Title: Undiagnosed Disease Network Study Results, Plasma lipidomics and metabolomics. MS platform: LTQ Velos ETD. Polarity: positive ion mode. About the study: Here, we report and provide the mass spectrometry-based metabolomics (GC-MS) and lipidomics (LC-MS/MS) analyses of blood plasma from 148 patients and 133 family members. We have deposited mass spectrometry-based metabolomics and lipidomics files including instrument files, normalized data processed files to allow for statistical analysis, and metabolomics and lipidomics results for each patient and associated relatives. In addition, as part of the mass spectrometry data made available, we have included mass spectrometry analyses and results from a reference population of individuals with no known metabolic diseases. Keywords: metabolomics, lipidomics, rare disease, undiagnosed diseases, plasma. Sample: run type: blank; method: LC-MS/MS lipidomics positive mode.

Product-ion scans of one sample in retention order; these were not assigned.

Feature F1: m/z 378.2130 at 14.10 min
361.272 / 67
360.305 / 100
343.241 / 29
318.325 / 22
248.225 / 22
123.064 / 27
115.132 / 34
113.027 / 43
101.094 / 27
99.063 / 46

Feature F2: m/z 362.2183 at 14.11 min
345.225 / 100
344.262 / 29
327.212 / 11
232.069 / 8
181.149 / 7
157.114 / 13
123.093 / 8
113.098 / 15
101.062 / 12
99.025 / 23

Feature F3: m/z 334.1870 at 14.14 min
317.179 / 100
316.274 / 66
274.168 / 20
171.206 / 21
169.160 / 17
157.100 / 20
115.101 / 33
113.121 / 27
101.139 / 25
97.130 / 30

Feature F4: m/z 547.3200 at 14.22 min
530.352 / 67
529.480 / 100
528.809 / 41
512.375 / 16
511.226 / 15
489.354 / 34
487.350 / 24
471.231 / 22
459.094 / 16
417.265 / 29

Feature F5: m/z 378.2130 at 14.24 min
361.160 / 98
360.245 / 100
342.893 / 31
248.159 / 32
157.132 / 39
123.147 / 27
115.119 / 45
111.081 / 25
101.091 / 26
99.086 / 56

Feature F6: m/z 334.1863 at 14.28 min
317.172 / 100
316.240 / 83
299.278 / 43
171.070 / 28
169.167 / 32
148.984 / 28
115.136 / 34
113.130 / 26
101.134 / 28
97.067 / 50

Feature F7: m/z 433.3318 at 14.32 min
416.241 / 54
415.356 / 69
387.316 / 11
373.174 / 14
307.284 / 36
293.160 / 52
289.098 / 85
275.098 / 98
141.114 / 100
127.139 / 91

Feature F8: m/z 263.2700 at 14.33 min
245.158 / 21
205.211 / 2
132.120 / 100

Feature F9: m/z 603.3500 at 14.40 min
586.311 / 50
585.425 / 100
584.602 / 27
568.317 / 20
567.376 / 17
559.045 / 20
545.419 / 34
543.240 / 58
515.427 / 19
473.239 / 45

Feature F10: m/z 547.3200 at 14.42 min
530.346 / 66
529.453 / 100
528.692 / 18
512.447 / 16
511.297 / 10
489.213 / 25
487.335 / 33
459.357 / 16
433.311 / 10
417.301 / 33

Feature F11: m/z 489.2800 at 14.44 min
480.736 / 84
472.314 / 38
471.347 / 100
431.267 / 16
429.331 / 20
401.178 / 18
377.074 / 26
328.275 / 58
327.319 / 31
317.140 / 26

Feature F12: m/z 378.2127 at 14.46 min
361.269 / 94
360.358 / 100
248.177 / 45
157.052 / 42
123.053 / 38
115.100 / 41
113.037 / 28
101.102 / 28
99.117 / 64
97.059 / 60
